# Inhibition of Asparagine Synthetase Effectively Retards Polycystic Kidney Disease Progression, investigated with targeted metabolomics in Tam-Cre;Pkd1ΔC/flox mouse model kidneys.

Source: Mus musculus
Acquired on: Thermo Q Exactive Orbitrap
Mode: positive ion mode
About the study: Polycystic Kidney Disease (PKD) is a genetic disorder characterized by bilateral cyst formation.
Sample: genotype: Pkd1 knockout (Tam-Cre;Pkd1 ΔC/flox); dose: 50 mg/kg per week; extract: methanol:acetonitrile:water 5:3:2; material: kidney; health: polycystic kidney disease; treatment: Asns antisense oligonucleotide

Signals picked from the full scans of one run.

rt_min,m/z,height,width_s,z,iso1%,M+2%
2.38,357.261,4.0e6,2,1,18,2
2.38,352.306,3.7e6,2,1,19,-
2.38,581.366,3.5e6,1,1,30,6
2.38,313.235,2.0e6,2,1,15,-
2.38,74.096,2.1e6,8,-,-,-
2.38,532.384,1.2e7,1,1,30,6
2.38,537.340,4.4e6,1,1,30,5
2.39,488.358,1.3e7,1,1,28,4
2.39,399.251,3.3e6,1,1,20,-
2.39,444.332,1.3e7,1,1,25,4
2.39,449.287,1.1e7,1,1,26,3
2.39,493.314,8.8e6,1,1,29,4
2.39,472.363,1.7e6,1,1,29,-
2.40,405.261,9.0e6,1,1,23,3
2.40,400.306,6.9e6,1,1,22,2
2.40,83.061,6.8e6,1,-,-,-
2.40,113.071,4.2e6,1,-,-,-
2.40,361.235,2.7e6,1,1,18,-
2.40,356.280,2.2e6,1,1,21,-
2.41,80.050,1.7e7,4,-,-,-
2.42,83.061,5.4e6,1,-,-,-
2.43,85.076,5.0e6,2,-,-,-
2.43,110.020,3.9e6,4,-,-,-
2.43,326.378,3.2e6,5,-,-,-
2.43,80.050,1.4e7,2,-,-,-
2.44,284.331,6.3e6,6,1,20,2
2.44,83.061,6.7e6,2,-,-,-
2.44,81.045,4.5e6,4,-,-,-
2.46,80.050,1.4e7,1,-,-,-
2.47,83.061,4.1e6,3,-,-,-
2.48,80.050,1.7e7,2,-,-,-
2.50,80.050,1.7e7,2,-,-,-
2.51,113.071,3.3e6,1,-,-,-
2.52,110.020,3.4e6,2,-,-,-
2.52,99.055,2.8e6,2,1,4,-
2.54,80.050,1.8e7,4,-,-,-
2.54,74.096,2.7e6,11,-,-,-
2.55,83.061,6.8e6,2,-,-,-
2.55,81.045,5.1e6,7,-,-,-
2.55,124.087,4.9e6,3,-,-,-
2.56,110.020,2.8e6,2,-,-,-
2.58,113.071,4.0e6,1,-,-,-
2.59,80.050,1.5e7,1,-,-,-
2.61,83.060,3.4e6,2,-,-,-
2.61,113.071,1.8e6,2,-,-,-
2.61,556.442,1.6e6,2,1,32,6
2.62,80.050,1.8e7,3,-,-,-
2.62,110.020,3.3e6,6,-,-,-
2.62,512.416,3.2e6,2,1,29,5
2.63,85.076,6.2e6,1,-,-,-
2.63,83.061,5.7e6,4,-,-,-
2.63,468.389,3.5e6,2,1,27,3
2.63,768.554,2.0e6,33,1,50,13
2.63,473.345,1.7e6,2,1,27,5
2.63,80.050,2.0e7,3,-,-,-
2.63,424.363,2.6e6,2,1,23,3
2.63,429.319,2.3e6,2,1,24,4
2.65,80.050,1.4e7,1,-,-,-
2.66,80.050,1.8e7,1,-,-,-
2.66,338.342,2.5e6,4,-,-,-
2.66,74.096,1.8e6,5,-,-,-
2.67,80.050,1.7e7,2,-,-,-
2.67,83.061,4.6e6,2,-,-,-
2.68,85.076,5.3e6,2,-,-,-
2.68,110.020,2.6e6,6,-,-,-
2.71,83.061,5.9e6,2,-,-,-
2.71,85.076,5.8e6,1,-,-,-
2.71,81.045,4.7e6,4,-,-,-
2.71,99.055,3.3e6,2,1,4,-
2.71,87.092,1.4e6,1,-,-,-
2.72,80.050,1.7e7,2,-,-,-
2.74,83.060,4.7e6,1,-,-,-
2.74,80.050,1.8e7,2,-,-,-
2.75,113.071,3.7e6,4,-,-,-
2.75,99.055,2.4e6,2,-,-,-
2.75,83.061,5.9e6,4,-,-,-
2.75,570.458,1.6e6,3,1,35,6
2.76,85.076,6.5e6,2,-,-,-
2.76,526.431,2.7e6,3,1,28,-
2.77,482.405,3.4e6,3,1,25,-
2.78,80.050,1.9e7,2,-,-,-
2.78,110.020,2.8e6,2,-,-,-
2.78,438.379,3.2e6,3,1,26,3
2.78,443.334,2.9e6,3,1,24,4
2.79,124.087,4.6e6,6,-,-,-
2.79,99.055,2.7e6,2,-,-,-
2.79,394.353,2.6e6,3,1,24,-
2.79,399.308,1.8e6,3,1,22,3
2.79,81.045,4.6e6,3,-,-,-
2.80,85.076,4.3e6,1,-,-,-
2.80,110.020,2.4e6,3,-,-,-
2.81,80.050,1.8e7,2,-,-,-
2.82,85.076,6.4e6,3,-,-,-
2.82,113.071,4.7e6,2,-,-,-
2.83,80.050,1.8e7,3,-,-,-
2.84,85.076,5.2e6,1,-,-,-
2.86,99.055,2.5e6,4,-,-,-
2.86,140.082,1.7e6,6,-,-,-
2.87,80.050,2.0e7,1,-,-,-
2.89,85.076,5.9e6,2,-,-,-
2.89,83.061,5.4e6,2,-,-,-
2.89,80.050,1.7e7,2,-,-,-
2.91,80.050,1.4e7,1,1,8,-
2.92,80.050,1.9e7,2,1,6,-
2.92,85.076,2.7e6,1,-,-,-
2.93,85.076,5.9e6,1,-,-,-
2.93,83.061,5.2e6,1,-,-,-
2.95,80.050,1.4e7,2,-,-,-
2.95,85.076,6.5e6,2,1,4,-
2.95,83.061,6.4e6,2,-,-,-
2.95,124.087,5.1e6,3,1,6,-
2.97,80.050,1.5e7,2,-,-,-
2.98,85.076,6.6e6,1,-,-,-
2.98,83.061,6.2e6,2,-,-,-
2.98,81.045,4.5e6,3,-,-,-
2.99,80.050,1.9e7,1,-,-,-
3.00,85.076,5.9e6,1,-,-,-
3.01,113.071,4.1e6,1,-,-,-
3.01,80.050,1.6e7,2,-,-,-
3.02,85.076,5.1e6,3,-,-,-
3.03,83.061,4.9e6,3,-,-,-
3.03,99.055,2.6e6,6,-,-,-
3.04,80.050,1.9e7,2,-,-,-
3.04,113.071,3.6e6,3,-,-,-
3.07,80.050,1.7e7,3,-,-,-
3.08,85.076,5.6e6,4,-,-,-
3.09,140.082,1.5e6,5,-,-,-
3.10,81.045,4.6e6,2,-,-,-
3.11,80.050,1.7e7,2,-,-,-
3.11,83.061,5.3e6,5,-,-,-
3.11,124.087,4.1e6,4,-,-,-
3.13,80.050,1.9e7,1,-,-,-
3.15,80.050,1.5e7,1,-,-,-
3.15,85.076,4.4e6,2,-,-,-
3.16,80.050,1.7e7,1,-,-,-
3.16,83.061,3.6e6,1,-,-,-
3.17,81.045,4.3e6,1,-,-,-
3.17,113.071,3.1e6,2,-,-,-
3.17,113.071,4.4e6,2,-,-,-
3.17,99.055,2.4e6,3,-,-,-
3.18,80.050,1.5e7,2,-,-,-
3.18,83.061,3.4e6,1,-,-,-
3.18,124.087,3.1e6,1,-,-,-
3.19,80.050,1.5e7,2,-,-,-
3.20,81.045,3.8e6,2,-,-,-
3.20,124.087,3.5e6,1,-,-,-
3.20,80.050,1.7e7,1,-,-,-
3.20,85.076,3.2e6,2,-,-,-
3.21,99.055,2.3e6,2,-,-,-
3.21,80.050,1.4e7,1,-,-,-
3.22,124.087,3.6e6,1,-,-,-
3.23,85.076,5.7e6,3,-,-,-
3.23,113.071,3.9e6,3,-,-,-
3.24,81.045,4.4e6,2,-,-,-
3.25,80.050,1.5e7,5,-,-,-
3.26,83.061,4.9e6,3,-,-,-
3.28,85.076,6.8e6,2,-,-,-
3.28,113.071,5.9e6,2,1,5,-
3.28,81.045,5.9e6,3,-,-,-
3.28,124.087,5.6e6,4,-,-,-
3.28,99.055,3.9e6,4,1,5,-
3.28,140.082,1.9e6,7,1,6,-
3.29,80.050,1.4e7,2,-,-,-
3.29,344.262,1.5e6,3,1,24,5
3.30,83.061,4.9e6,3,-,-,-
3.31,80.050,1.5e7,2,-,-,-
3.31,81.045,3.7e6,2,-,-,-
3.32,113.071,4.4e6,2,-,-,-
3.33,85.076,5.0e6,2,-,-,-
3.33,81.045,4.5e6,2,-,-,-
3.33,80.050,1.6e7,1,-,-,-
3.33,85.076,2.6e6,1,-,-,-
3.34,80.050,1.4e7,1,-,-,-
3.34,99.055,3.1e6,3,-,-,-
3.35,124.087,5.3e6,3,1,6,-
3.35,140.082,1.7e6,4,-,-,-
3.35,80.050,1.4e7,1,-,-,-
3.35,83.061,5.6e6,2,-,-,-
3.36,81.045,3.8e6,1,-,-,-
3.37,99.055,2.9e6,4,-,-,-
3.37,85.076,5.0e6,3,-,-,-
3.38,80.050,1.5e7,2,-,-,-
3.38,83.061,5.1e6,2,-,-,-
3.38,81.045,4.3e6,2,1,4,-
3.39,113.071,3.1e6,1,-,-,-
3.42,80.050,1.4e7,2,-,-,-
3.42,113.071,2.8e6,2,-,-,-
3.42,124.087,5.1e6,6,-,-,-
3.42,99.055,2.6e6,2,-,-,-
3.44,85.076,5.8e6,4,-,-,-
3.45,536.165,4.3e6,8,1,46,28
3.47,80.050,1.7e7,3,1,5,-
3.48,99.055,3.3e6,3,-,-,-
3.49,80.050,1.7e7,6,1,6,-
3.49,113.071,3.6e6,1,-,-,-
3.50,87.092,1.6e6,4,1,3,-
3.50,85.076,5.7e6,4,-,-,-
3.50,83.061,5.4e6,6,-,-,-
3.50,140.082,1.6e6,3,-,-,-
3.51,99.055,2.9e6,3,-,-,-
3.51,81.045,4.7e6,3,-,-,-
3.52,113.071,2.9e6,3,-,-,-
3.54,81.045,5.0e6,1,-,-,-
3.56,81.045,4.8e6,4,-,-,-
3.56,113.071,3.8e6,2,-,-,-
3.61,81.045,5.3e6,4,-,-,-
3.61,85.076,5.1e6,3,-,-,-
3.61,83.061,4.8e6,5,-,-,-
3.61,113.071,3.6e6,1,-,-,-
3.63,80.050,1.3e7,2,-,-,-
3.64,113.071,2.8e6,2,-,-,-
3.65,369.352,2.2e6,12,1,31,-
3.67,80.050,1.3e7,3,1,4,-
3.68,85.076,5.7e6,1,-,-,-
3.69,80.050,1.2e7,1,-,-,-
3.70,83.061,6.1e6,2,1,3,-
3.70,85.076,6.1e6,3,-,-,-
3.71,113.071,4.9e6,3,-,-,-
3.71,83.061,4.8e6,1,-,-,-
3.72,81.045,4.8e6,2,-,-,-
3.72,99.055,3.2e6,2,-,-,-
3.72,85.076,4.2e6,2,-,-,-
3.74,80.050,1.8e7,3,-,-,-
3.74,81.045,4.6e6,1,-,-,-
3.74,83.061,5.3e6,4,-,-,-
3.74,124.087,5.1e6,11,-,-,-
3.76,85.076,5.9e6,2,-,-,-
3.76,804.552,2.4e6,2,1,50,-
3.76,74.096,1.8e6,3,1,3,-
3.76,226.951,1.8e6,1,1,3,-
3.76,102.128,1.7e6,2,1,5,-
3.77,247.167,8.3e6,1,1,13,-
3.77,144.982,6.9e6,1,1,4,51
3.77,808.585,2.1e6,4,1,50,16
3.77,814.573,2.0e6,2,1,55,12
3.77,780.552,1.7e6,2,1,49,-
3.77,80.050,1.9e7,1,-,-,-
3.78,99.512,1.3e7,1,-,-,-
3.78,223.988,8.6e6,2,1,6,2
3.78,110.020,8.5e6,1,1,4,50
3.78,111.020,1.7e8,1,1,0,-
3.78,89.507,1.3e7,1,-,-,-
3.78,98.512,1.1e7,1,1,2,-
3.78,140.996,3.5e6,1,-,-,-
3.78,241.204,1.7e6,1,-,-,-
3.79,80.050,5.1e7,1,1,3,-
3.79,165.991,4.8e6,2,1,6,39
3.79,111.020,2.1e8,2,1,0,5
3.79,112.018,8.4e7,2,1,0,4
3.79,184.986,4.8e7,2,1,5,41
3.79,99.512,3.8e7,2,-,-,-
3.79,131.534,2.8e7,2,1,1,6
3.79,90.507,2.6e7,2,-,-,-
3.79,139.988,1.9e7,2,1,5,45
3.79,111.522,1.8e7,2,-,-,-
3.79,207.018,1.3e7,2,1,8,42
3.79,132.531,1.1e7,2,-,-,-
3.79,94.045,8.3e6,2,-,-,-
3.79,91.505,8.2e6,2,-,-,-
3.79,112.520,7.2e6,2,-,-,-
3.79,782.570,6.9e6,5,1,52,29
3.79,111.519,6.2e6,2,-,-,-
3.79,806.570,6.1e6,5,1,42,-
3.79,130.522,5.6e6,2,-,-,-
3.79,156.991,5.1e6,2,1,5,32
3.79,195.993,4.7e6,1,1,8,-
3.79,140.996,4.5e6,1,-,-,-
3.79,143.959,4.3e6,2,-,-,-
3.79,112.518,3.7e6,2,-,-,-
3.79,132.035,3.6e6,2,-,-,-
3.79,226.012,2.6e6,2,-,-,-
3.79,82.537,2.6e6,3,-,-,-
3.79,184.002,2.6e6,2,-,-,-
3.79,188.979,2.6e6,2,-,-,-
3.79,100.014,2.2e6,2,-,-,-
3.79,142.991,2.0e6,2,-,-,-
3.79,119.528,1.9e6,2,-,-,-
3.79,161.970,1.9e6,1,-,-,-
3.79,786.602,1.7e6,4,1,53,23
3.79,101.509,1.6e6,2,-,-,-
3.79,330.916,1.5e6,2,-,-,-
3.79,80.050,5.6e7,1,1,3,-
3.79,109.522,9.4e6,2,-,-,-
3.79,792.590,6.5e6,4,1,52,13
3.79,758.570,5.4e6,4,1,49,-
3.79,98.014,5.3e6,2,-,-,-
3.79,181.988,3.3e6,2,-,-,-
3.79,115.964,3.0e6,2,-,-,-
3.79,99.014,2.4e6,2,-,-,-
3.79,400.764,2.2e6,3,2,44,-
3.79,760.586,2.1e6,4,1,56,9
3.80,98.512,7.3e7,1,1,0,18
3.80,102.034,9.9e6,2,-,-,-
3.80,149.988,3.0e6,1,-,-,-
3.80,89.008,2.9e6,3,-,-,-
3.80,88.509,2.4e6,1,-,-,-
3.80,734.570,2.0e6,5,1,51,18
3.80,68.993,1.8e6,2,-,-,-
3.80,167.013,1.6e6,3,-,-,-
3.80,110.020,1.4e8,2,1,1,-
3.80,98.512,7.1e7,2,-,-,-
3.80,141.959,1.5e7,2,-,-,-
3.80,119.014,5.6e6,2,-,-,-
3.80,81.521,2.7e6,4,-,-,-
3.80,180.990,2.6e6,3,-,-,-
3.80,163.991,2.5e6,5,-,-,-
3.80,122.547,2.2e6,2,-,-,-
3.81,167.999,9.0e6,2,1,3,-
3.81,116.524,6.8e6,2,-,-,-
3.81,126.972,4.8e6,3,-,-,-
3.81,205.017,4.3e6,6,-,-,-
3.81,90.526,3.6e6,6,-,-,-
3.81,406.748,3.5e6,4,-,-,-
3.81,112.528,1.9e6,4,-,-,-
3.81,89.507,5.8e7,2,-,-,-
3.81,99.512,1.5e7,1,-,-,-
3.81,186.981,6.6e6,2,-,-,-
3.81,130.533,5.1e6,1,-,-,-
3.81,430.748,4.3e6,3,2,54,-
3.81,423.758,4.1e6,4,2,60,-
3.81,118.528,4.0e6,2,-,-,-
3.81,703.575,3.2e6,5,1,42,-
3.81,343.286,2.2e6,4,2,64,-
3.81,125.530,1.8e6,2,-,-,-
3.82,110.020,1.5e8,1,1,1,-
3.82,544.340,4.4e6,1,1,36,-
3.82,110.520,4.1e6,4,-,-,-
3.82,418.748,4.0e6,4,2,49,-
3.82,299.633,4.0e6,1,2,34,-
3.82,98.512,7.5e7,2,-,-,-
3.82,89.507,6.1e7,2,-,-,-
3.82,154.990,2.9e7,4,-,-,-
3.82,110.522,1.3e7,4,-,-,-
3.82,287.633,3.8e6,1,2,20,-
3.82,399.764,3.8e6,4,2,48,-
3.82,520.340,3.6e6,1,1,32,-
3.82,110.519,2.9e6,2,-,-,-
3.82,68.993,2.2e6,2,-,-,-
3.82,407.250,1.7e6,3,1,36,-
3.83,113.964,1.7e7,4,-,-,-
3.83,99.014,4.9e6,2,-,-,-
3.83,156.991,2.1e6,2,-,-,-
3.83,111.020,4.8e7,1,-,-,-
3.83,112.018,1.8e7,1,-,-,-
3.85,97.515,4.3e6,4,-,-,-
3.85,90.507,4.3e6,2,-,-,-
3.86,110.020,1.4e8,1,-,-,-
3.86,77.999,2.1e6,5,-,-,-
3.86,89.507,6.4e7,2,-,-,-
3.87,98.512,8.4e7,1,-,-,-
3.87,89.507,6.2e7,1,-,-,-
3.87,154.990,3.0e7,2,-,-,-
3.87,130.522,2.6e6,7,-,-,-
3.87,131.974,3.2e6,5,-,-,-
3.88,130.534,4.3e6,2,-,-,-
3.88,112.528,2.7e6,2,-,-,-
3.88,68.993,2.5e6,2,-,-,-
3.88,97.515,6.2e6,2,-,-,-
3.88,172.956,4.7e6,1,-,-,-
3.88,77.999,2.9e6,2,-,-,-
3.89,110.020,1.9e8,1,-,-,-
3.89,90.507,2.7e6,4,-,-,-
3.89,97.515,7.4e6,1,-,-,-
3.89,172.956,5.9e6,2,1,5,37
3.89,131.534,2.6e6,6,-,-,-
3.90,68.993,3.4e6,1,-,-,-
3.90,113.964,3.2e7,2,-,-,-
3.90,130.534,4.6e6,2,-,-,-
3.91,111.020,2.4e7,1,-,-,-
3.91,77.999,3.3e6,1,-,-,-
3.91,98.512,1.4e8,3,-,-,-
3.91,89.507,9.3e7,2,-,-,-
3.91,282.910,3.4e6,4,-,-,-
3.91,110.519,2.9e6,4,-,-,-
3.91,139.963,1.5e6,8,-,-,-
3.92,109.023,1.3e7,11,1,2,-
3.92,99.014,9.3e6,12,-,-,-
3.92,88.509,6.6e6,6,-,-,-
3.92,90.009,6.3e6,10,-,-,-
3.92,110.020,2.1e8,4,-,-,-
3.92,89.507,1.0e8,6,-,-,-
3.92,154.990,4.6e7,9,1,5,-
3.92,111.020,2.5e7,2,-,-,-
3.92,110.522,1.9e7,5,-,-,-
3.92,131.974,5.8e6,3,1,3,4
3.92,112.528,3.7e6,3,-,-,-
3.92,102.034,3.4e6,6,-,-,-
3.92,152.995,2.6e6,5,-,-,-
3.92,182.985,5.6e7,10,1,5,-
3.92,180.990,3.6e6,7,-,-,-
3.92,68.993,3.5e6,2,-,-,-
3.93,112.018,1.0e7,2,-,-,-
3.93,118.528,8.4e6,5,-,-,-
3.93,130.533,5.6e6,4,-,-,-
3.93,77.999,4.0e6,1,-,-,-
3.93,90.007,2.2e6,9,1,10,-
3.94,110.020,2.2e8,4,-,-,-
3.94,97.515,8.4e6,2,-,-,-
3.94,105.520,1.5e6,1,-,-,-
3.95,98.512,1.4e8,4,-,-,-
